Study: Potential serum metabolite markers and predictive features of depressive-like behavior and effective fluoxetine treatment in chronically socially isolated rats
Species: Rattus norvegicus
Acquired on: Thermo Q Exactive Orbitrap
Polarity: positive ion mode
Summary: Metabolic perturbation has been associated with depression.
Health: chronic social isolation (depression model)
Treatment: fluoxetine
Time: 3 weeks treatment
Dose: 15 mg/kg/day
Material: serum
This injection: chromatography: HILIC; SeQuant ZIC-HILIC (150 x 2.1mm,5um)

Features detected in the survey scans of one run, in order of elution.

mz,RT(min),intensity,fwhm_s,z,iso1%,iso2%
124.0884,10.28,3.1e5,10,-,-,-
344.0962,10.28,1.9e5,13,-,-,-
120.0554,10.28,1.3e5,59,-,-,-
98.0598,10.28,1.2e5,19,-,-,-
521.3416,10.28,1.2e5,23,-,-,-
80.0494,10.28,1.2e5,33,-,-,-
294.1539,10.28,7.3e4,13,-,-,-
496.3384,10.33,9.4e5,26,-,-,-
148.0964,10.33,4.5e5,13,-,-,-
124.0389,10.33,3.7e5,13,-,-,-
203.1497,10.33,2.8e5,16,-,-,-
522.3544,10.33,2.1e5,19,-,-,-
120.0653,10.33,2.0e5,19,-,-,-
815.6964,10.33,1.6e5,19,1,51,-
168.0650,10.33,1.3e5,16,-,-,-
811.5998,10.33,7.6e4,13,-,-,-
545.3414,10.33,7.3e4,17,-,-,-
82.0416,10.33,6.8e4,33,-,-,-
245.1488,10.39,1.0e6,13,-,-,-
178.0858,10.39,1.0e6,13,-,-,-
132.0652,10.39,6.3e5,10,-,-,-
456.1850,10.39,5.2e5,19,1,30,-
79.9895,10.39,5.1e5,10,-,-,-
104.0743,10.39,3.4e5,10,-,-,-
94.0524,10.39,3.0e5,166,-,-,-
88.0391,10.39,2.9e5,26,-,-,-
212.0946,10.39,2.5e5,16,-,-,-
230.1492,10.39,2.1e5,13,-,-,-
195.1223,10.39,1.8e5,17,-,-,-
204.1226,10.39,1.6e5,23,-,-,-
786.5975,10.39,1.2e5,13,-,-,-
216.1224,10.39,1.1e5,20,-,-,-
213.1227,10.39,9.0e4,10,-,-,-
128.1068,10.39,8.9e4,13,-,-,-
114.0548,10.39,8.8e4,17,-,-,-
76.0756,10.39,8.8e4,30,-,-,-
82.0525,10.39,6.6e4,27,-,-,-
192.1014,10.39,6.6e4,23,-,-,-
96.0442,10.39,5.9e4,13,-,-,-
232.1173,10.39,4.7e4,27,-,-,-
176.1130,10.39,4.5e4,27,-,-,-
156.0716,10.39,4.1e4,23,-,-,-
125.9375,10.44,1.1e6,13,-,-,-
123.0550,10.44,7.1e5,13,-,-,-
144.9818,10.44,4.6e5,43,-,-,-
127.9349,10.44,4.5e5,17,-,-,-
201.9898,10.44,3.2e5,19,-,-,-
86.0598,10.44,3.0e5,13,-,-,-
280.1382,10.44,2.5e5,20,-,-,-
194.1172,10.44,2.2e5,30,-,-,-
171.1487,10.44,2.1e5,26,-,-,-
146.1172,10.44,1.3e5,20,-,-,-
262.1278,10.44,1.2e5,17,-,-,-
204.1338,10.44,1.2e5,20,-,-,-
342.3356,10.44,1.2e5,23,-,-,-
448.7638,10.44,1.1e5,13,-,-,-
240.1055,10.44,7.2e4,27,-,-,-
188.0914,10.44,7.0e4,13,-,-,-
483.7844,10.44,6.7e4,13,-,-,-
77.0911,10.44,6.2e4,10,-,-,-
81.0419,10.44,5.5e4,13,-,-,-
284.3302,10.44,3.9e4,23,-,-,-
182.0575,10.50,1.5e6,17,1,7,8
134.0809,10.50,7.7e5,13,-,-,-
112.8955,10.50,5.8e5,10,-,-,-
176.0105,10.50,1.8e5,13,-,-,-
85.0840,10.50,4.8e4,23,-,-,-
83.0807,10.50,4.5e4,27,-,-,-
100.0391,10.50,2.9e4,20,-,-,-
162.1121,10.56,9.2e5,13,-,-,-
196.0731,10.56,3.1e5,17,-,-,-
259.0919,10.56,2.4e5,13,-,-,-
233.0781,10.56,2.0e5,40,-,-,-
534.2948,10.56,1.9e5,23,1,28,-
562.3258,10.56,8.5e4,17,-,-,-
558.2938,10.56,7.7e4,23,-,-,-
582.2938,10.56,5.4e4,17,-,-,-
97.0395,10.56,2.4e4,13,-,-,-
280.8177,10.61,6.2e5,17,-,-,-
212.9557,10.61,4.7e5,17,-,-,-
114.8924,10.61,3.5e5,20,-,-,-
122.9281,10.61,2.9e5,14,-,-,-
282.8153,10.61,2.7e5,17,-,-,-
334.8726,10.61,2.0e5,13,-,-,-
190.9116,10.61,2.0e5,17,-,-,-
448.7401,10.61,2.0e5,17,-,-,-
532.7020,10.61,1.9e5,17,-,-,-
450.7374,10.61,1.7e5,14,-,-,-
534.6994,10.61,1.4e5,17,-,-,-
380.8778,10.61,1.4e5,17,-,-,-
196.8568,10.61,1.1e5,17,-,-,-
296.9165,10.61,1.0e5,17,-,-,-
616.6622,10.61,9.8e4,14,-,-,-
83.0693,10.61,9.4e4,17,-,-,-
83.0652,10.61,8.7e4,30,-,-,-
284.8131,10.61,8.6e4,14,-,-,-
191.9821,10.61,7.5e4,14,-,-,-
618.6598,10.61,7.4e4,14,-,-,-
139.9144,10.61,7.2e4,20,-,-,-
116.8907,10.61,6.9e4,14,-,-,-
702.6206,10.61,6.0e4,14,-,-,-
79.9821,10.61,6.0e4,13,-,-,-
250.0503,10.61,4.2e4,20,-,-,-
105.0445,10.61,2.8e4,23,-,-,-
794.6133,10.67,1.5e6,13,-,-,-
712.6504,10.67,1.5e6,13,-,-,-
796.6114,10.67,1.2e6,13,-,-,-
294.8425,10.67,9.7e5,13,-,-,-
166.9504,10.67,7.8e5,17,-,-,-
878.5744,10.67,7.8e5,13,-,-,-
462.7649,10.67,6.8e5,10,-,-,-
274.8726,10.67,4.4e5,17,-,-,-
304.8619,10.67,4.1e5,13,-,-,-
210.8816,10.67,3.9e5,13,-,-,-
220.9010,10.67,3.5e5,10,-,-,-
126.9205,10.67,3.3e5,13,-,-,-
80.9866,10.67,2.3e5,13,-,-,-
136.9400,10.67,2.2e5,17,-,-,-
358.8335,10.67,1.6e5,17,-,-,-
121.0162,10.67,1.5e5,13,-,-,-
418.8336,10.67,1.4e5,13,-,-,-
442.7951,10.67,1.4e5,13,-,-,-
474.7826,10.67,1.4e5,10,-,-,-
526.7562,10.67,1.2e5,17,-,-,-
214.9537,10.67,9.2e4,17,-,-,-
366.7764,10.67,9.1e4,17,-,-,-
276.8707,10.67,8.2e4,17,-,-,-
784.5831,10.67,5.1e4,20,-,-,-
444.7932,10.67,4.8e4,13,-,-,-
360.8319,10.67,4.8e4,13,-,-,-
79.9913,10.72,8.7e5,13,-,-,-
146.0808,10.72,4.0e5,20,-,-,-
79.9922,10.72,3.6e5,17,-,-,-
79.9922,10.72,3.0e5,13,-,-,-
127.0499,10.72,1.9e5,17,-,-,-
163.0975,10.72,1.5e5,13,-,-,-
106.9504,10.72,1.2e5,23,-,-,-
225.0862,10.72,7.0e4,33,-,-,-
227.1384,10.72,6.4e4,17,-,-,-
277.1042,10.72,4.4e4,20,-,-,-
247.0937,10.72,4.3e4,17,-,-,-
130.0649,10.72,4.0e4,20,-,-,-
144.0475,10.78,8.3e5,16,-,-,-
74.0963,10.83,1.4e6,26,-,-,-
139.1188,10.83,2.2e5,59,-,-,-
86.0598,10.83,2.1e5,33,-,-,-
162.1392,10.89,4.6e5,16,-,-,-
166.0860,10.89,4.6e5,26,-,-,-
426.2162,10.89,3.8e5,13,-,-,-
85.0278,10.89,3.2e5,19,-,-,-
138.9948,10.89,3.2e5,19,-,-,-
761.4255,10.89,1.9e5,16,-,-,-
220.0884,10.89,1.7e5,55,-,-,-
209.0536,10.89,1.5e5,69,-,-,-
155.1178,10.89,1.4e5,23,-,-,-
142.0858,10.89,1.2e5,19,-,-,-
151.0963,10.89,1.2e5,23,-,-,-
106.0524,10.89,9.7e4,19,-,-,-
93.0446,10.89,8.6e4,23,-,-,-
76.0392,10.89,8.1e4,19,-,-,-
102.0912,10.94,1.5e6,16,-,-,-
182.9848,10.94,9.5e5,23,-,-,-
144.0649,10.94,5.6e5,19,-,-,-
187.1075,10.94,4.9e5,10,-,-,-
134.0811,10.94,4.7e5,13,-,-,-
60.0802,10.94,4.6e5,19,-,-,-
154.9898,10.94,2.8e5,19,-,-,-
224.0114,10.94,1.8e5,13,-,-,-
100.1115,10.94,1.3e5,19,-,-,-
79.0415,10.94,1.3e5,33,-,-,-
111.0914,10.94,1.1e5,16,-,-,-
126.0661,10.94,1.0e5,23,-,-,-
162.1357,10.99,1.3e6,19,-,-,-
60.0806,10.99,4.0e5,16,-,-,-
67.0417,10.99,4.0e5,258,-,-,-
245.1491,10.99,2.1e5,23,-,-,-
61.0286,10.99,1.2e5,13,-,-,-
256.2990,10.99,1.1e5,26,-,-,-
158.1171,11.05,7.1e5,26,-,-,-
125.0150,11.05,4.7e5,29,-,-,-
123.0853,11.10,1.0e6,33,1,7,-
144.9820,11.10,8.5e5,26,-,-,-
207.0568,11.10,6.4e5,33,-,-,-
140.0680,11.10,6.4e5,13,-,-,-
88.0755,11.10,5.9e5,23,-,-,-
83.0631,11.10,5.8e5,20,-,-,-
130.1588,11.10,5.3e5,56,-,-,-
60.0558,11.10,4.7e5,13,-,-,-
146.9802,11.10,4.1e5,33,-,-,-
102.1276,11.10,1.8e5,62,-,-,-
83.0664,11.10,1.0e5,36,-,-,-
120.0651,11.16,4.6e5,23,-,-,-
83.0638,11.16,2.5e5,16,-,-,-
64.0137,11.21,1.1e6,23,-,-,-
105.0492,11.21,2.2e5,36,-,-,-
64.0077,11.21,1.6e5,29,-,-,-
148.9351,11.21,1.3e5,32,-,-,-
65.0128,11.26,1.3e6,32,-,-,-
826.3642,11.26,8.8e5,10,-,-,-
296.9424,11.26,7.3e5,36,-,-,-
82.0262,11.26,5.8e5,32,-,-,-
90.9728,11.26,5.7e5,26,-,-,-
406.9517,11.26,4.9e5,49,-,-,-
430.9437,11.26,3.3e5,42,-,-,-
581.9066,11.26,2.8e5,32,-,-,-
132.9870,11.26,2.4e5,32,-,-,-
80.9477,11.26,2.3e5,52,-,-,-
107.7266,11.26,2.2e5,39,-,-,-
785.8668,11.26,2.0e5,33,-,-,-
218.9195,11.26,1.5e5,46,-,-,-
268.9613,11.26,1.4e5,36,-,-,-
94.0619,11.32,1.5e6,13,-,-,-
226.9394,11.32,1.5e6,36,-,-,-
690.3894,11.32,8.0e5,13,-,-,-
102.0549,11.32,7.8e5,16,-,-,-
131.0814,11.32,6.5e5,20,-,-,-
105.0470,11.32,6.0e5,29,-,-,-
64.0203,11.32,4.6e5,32,-,-,-
807.3742,11.32,4.5e5,13,-,-,-
226.9328,11.32,4.1e5,29,-,-,-
125.0758,11.32,4.1e5,23,-,-,-
216.9222,11.32,4.0e5,32,-,-,-
205.0557,11.32,3.8e5,16,-,-,-
780.3918,11.32,2.5e5,13,-,-,-
131.9979,11.32,2.3e5,32,-,-,-
83.0214,11.32,1.7e5,23,-,-,-
176.0655,11.32,1.5e5,29,-,-,-
62.9818,11.32,1.4e5,26,-,-,-
160.0342,11.32,1.4e5,39,-,-,-
105.0710,11.32,1.3e5,20,-,-,-
64.0236,11.32,1.2e5,33,-,-,-
624.8461,11.32,1.2e5,46,-,-,-
202.9899,11.37,3.0e5,36,-,-,-
105.0306,11.37,2.5e5,29,-,-,-
826.8614,11.37,2.0e5,16,-,-,-
105.0509,11.37,1.8e5,29,-,-,-
90.9668,11.37,1.8e5,33,-,-,-
90.9853,11.37,1.8e5,23,-,-,-
594.9181,11.37,1.6e5,29,-,-,-
90.9683,11.37,1.4e5,26,-,-,-
724.8774,11.37,1.2e5,36,-,-,-
90.9833,11.37,1.0e5,29,-,-,-
226.9924,11.37,1.0e5,33,-,-,-
90.9997,11.37,8.0e4,26,-,-,-
90.9534,11.37,7.4e4,36,-,-,-
133.0736,11.43,1.6e6,13,-,-,-
784.8644,11.43,1.3e6,32,-,-,-
364.9297,11.43,1.3e6,32,-,-,-
114.0660,11.43,1.2e6,49,-,-,-
241.1541,11.43,1.1e6,16,-,-,-
355.0455,11.43,8.8e5,13,-,-,-
852.8514,11.43,8.1e5,36,1,23,-
771.3512,11.43,8.0e5,32,-,-,-
703.3635,11.43,7.5e5,29,-,-,-
737.3573,11.43,7.4e5,32,-,-,-
743.8635,11.43,7.0e5,32,-,-,-
158.9585,11.43,6.9e5,33,-,-,-
635.3763,11.43,6.6e5,32,-,-,-
675.8757,11.43,6.3e5,29,1,20,-
641.8822,11.43,6.2e5,32,2,41,-
532.8937,11.43,5.3e5,29,-,-,-
362.9020,11.43,4.8e5,36,-,-,-
146.0186,11.43,3.4e5,42,-,-,-
85.6488,11.43,3.3e5,16,-,-,-
573.8952,11.43,3.3e5,36,-,-,-
64.0195,11.43,3.1e5,26,-,-,-
294.9210,11.43,3.1e5,42,-,-,-
498.8621,11.43,2.6e5,42,-,-,-
64.0024,11.43,2.5e5,20,-,-,-
106.0484,11.43,2.3e5,29,-,-,-
105.0484,11.43,2.2e5,39,-,-,-
567.3893,11.43,2.0e5,36,-,-,-
226.9293,11.43,2.0e5,42,-,-,-
90.7300,11.43,2.0e5,42,-,-,-
162.0499,11.43,1.5e5,39,-,-,-
73.7333,11.43,1.3e5,39,-,-,-
141.7202,11.43,1.1e5,13,-,-,-
62.9865,11.48,1.2e6,23,-,-,-
636.8791,11.48,8.8e5,32,-,-,-
70.5404,11.48,8.7e5,26,-,-,-
839.3379,11.48,7.0e5,23,-,-,-
78.0946,11.48,5.2e5,26,-,-,-
845.8431,11.48,5.2e5,23,-,-,-
64.0103,11.48,4.8e5,23,-,-,-
610.9134,11.48,3.7e5,46,-,-,-
678.8996,11.48,3.2e5,46,-,-,-
812.3517,11.48,2.6e5,29,2,63,-
362.8954,11.48,1.9e5,36,-,-,-
124.7235,11.48,1.5e5,32,-,-,-
173.9829,11.48,1.4e5,29,-,-,-
676.3773,11.48,1.4e5,29,2,93,-
105.0552,11.48,1.3e5,29,-,-,-
556.8582,11.48,1.3e5,46,-,-,-
105.0136,11.48,1.3e5,33,-,-,-
390.9563,11.48,1.1e5,36,-,-,-
378.9458,11.48,9.3e4,29,-,-,-
811.8506,11.54,9.1e5,23,1,18,-
669.3704,11.54,6.4e5,23,2,48,-
873.3308,11.54,6.0e5,23,-,-,-
879.8373,11.54,4.8e5,19,-,-,-
542.9264,11.54,4.5e5,46,-,-,-
601.3832,11.54,4.4e5,16,-,-,-
338.9641,11.54,4.1e5,46,-,-,-
607.8886,11.54,3.6e5,32,-,-,-
294.9249,11.54,3.2e5,36,-,-,-
746.8873,11.54,2.7e5,46,-,-,-
105.0295,11.54,2.2e5,32,-,-,-
846.3449,11.54,1.8e5,36,-,-,-
488.8715,11.54,1.7e5,46,-,-,-
566.8413,11.54,1.7e5,19,-,-,-
792.8611,11.54,1.6e5,23,-,-,-
289.9649,11.59,1.1e6,10,-,-,-
805.3447,11.59,1.1e6,32,-,-,-
140.0679,11.59,8.9e5,19,-,-,-
777.8573,11.59,8.0e5,32,-,-,-
709.8695,11.59,6.9e5,32,-,-,-
474.9390,11.59,5.3e5,46,-,-,-
710.3714,11.59,2.8e5,33,-,-,-
744.3647,11.59,2.4e5,33,-,-,-
814.8748,11.59,1.9e5,46,-,-,-
778.3583,11.59,1.5e5,39,-,-,-
458.9441,11.59,1.5e5,33,-,-,-
772.3523,11.59,1.5e5,13,-,-,-
309.9573,11.59,1.4e5,36,-,-,-
464.9067,11.59,1.3e5,33,-,-,-
82.9447,11.59,6.7e4,39,-,-,-
64.0182,11.64,1.1e6,23,-,-,-
64.0186,11.64,5.0e5,19,-,-,-
173.0782,11.64,3.5e5,148,-,-,-
146.9801,11.64,2.4e5,26,-,-,-
64.0224,11.64,2.3e5,33,-,-,-
64.0023,11.64,1.5e5,42,-,-,-
825.8911,11.70,9.8e5,10,-,-,-
757.9034,11.70,9.7e5,10,-,-,-
260.0111,11.70,8.6e5,10,-,-,-
220.0197,11.70,6.5e5,10,-,-,-
198.0378,11.70,6.0e5,10,-,-,-
798.3692,11.70,5.2e5,10,-,-,-
764.3759,11.70,3.9e5,10,-,-,-
149.0635,11.70,3.6e5,10,-,-,-
730.8909,11.70,1.5e5,33,-,-,-
149.0183,11.70,7.4e4,16,-,-,-
689.9166,11.75,1.3e6,10,-,-,-
130.0622,11.75,2.5e5,13,-,-,-
365.1051,11.75,2.0e5,13,-,-,-
122.0574,11.75,1.2e5,46,-,-,-
107.0602,11.75,9.7e4,39,-,-,-
83.0401,11.75,5.4e4,46,-,-,-
166.0862,11.81,2.5e5,36,-,-,-
433.0916,11.81,8.2e4,20,-,-,-
874.9493,11.86,1.2e6,16,2,96,-
863.9584,11.86,1.2e6,16,2,92,-
885.9406,11.86,1.0e6,13,2,106,-
852.9676,11.86,8.8e5,13,2,104,-
896.9306,11.86,4.7e5,13,2,111,-
217.1041,11.86,3.9e5,46,-,-,-
420.8839,11.86,2.2e5,13,-,-,-
242.9247,11.86,1.3e5,10,-,-,-
372.8803,11.86,8.9e4,23,-,-,-
115.0694,11.86,6.3e4,46,-,-,-
274.0590,11.92,6.4e5,13,-,-,-
186.1057,11.92,4.2e5,10,-,-,-
241.0289,11.92,1.4e5,33,-,-,-
304.8935,11.92,9.4e4,29,-,-,-
240.1053,11.92,8.8e4,23,-,-,-
284.3305,11.92,5.5e4,227,-,-,-
121.9742,11.92,5.0e4,20,-,-,-
255.9773,11.97,1.4e6,16,-,-,-
221.1103,11.97,1.2e6,351,1,13,-
192.0370,11.97,7.3e5,10,-,-,-
213.0842,11.97,4.4e5,13,-,-,-
79.0423,11.97,1.9e5,13,-,-,-
83.0513,11.97,1.4e5,20,-,-,-
83.0685,11.97,1.3e5,33,-,-,-
240.0788,11.97,1.1e5,276,-,-,-
141.1019,11.97,9.0e4,16,-,-,-
130.0650,11.97,8.8e4,20,-,-,-
126.0660,11.97,7.2e4,29,-,-,-
83.0801,11.97,5.3e4,33,-,-,-
101.0708,12.03,1.3e6,13,-,-,-
170.0613,12.03,1.1e6,13,-,-,-
148.0732,12.03,1.1e6,13,-,-,-
117.0657,12.03,9.9e5,10,-,-,-
102.0548,12.03,7.5e5,16,-,-,-
152.0315,12.03,6.3e5,16,-,-,-
85.0476,12.03,4.3e5,13,-,-,-
187.9904,12.03,3.1e5,13,-,-,-
80.0494,12.03,1.6e5,19,-,-,-
268.9825,12.03,1.3e5,10,-,-,-
242.0217,12.03,9.7e4,13,-,-,-
124.0884,12.03,8.1e4,36,-,-,-
120.0654,12.08,1.6e6,72,-,-,-
149.0264,12.08,9.5e5,10,-,-,-
74.0599,12.08,7.8e5,33,1,4,-
77.0425,12.08,4.6e5,13,-,-,-
158.1173,12.08,2.2e5,112,-,-,-
518.3208,12.08,1.8e5,23,-,-,-
542.3201,12.08,8.6e4,39,-,-,-
136.0755,12.08,5.7e4,62,-,-,-
88.0755,12.13,5.0e5,26,-,-,-
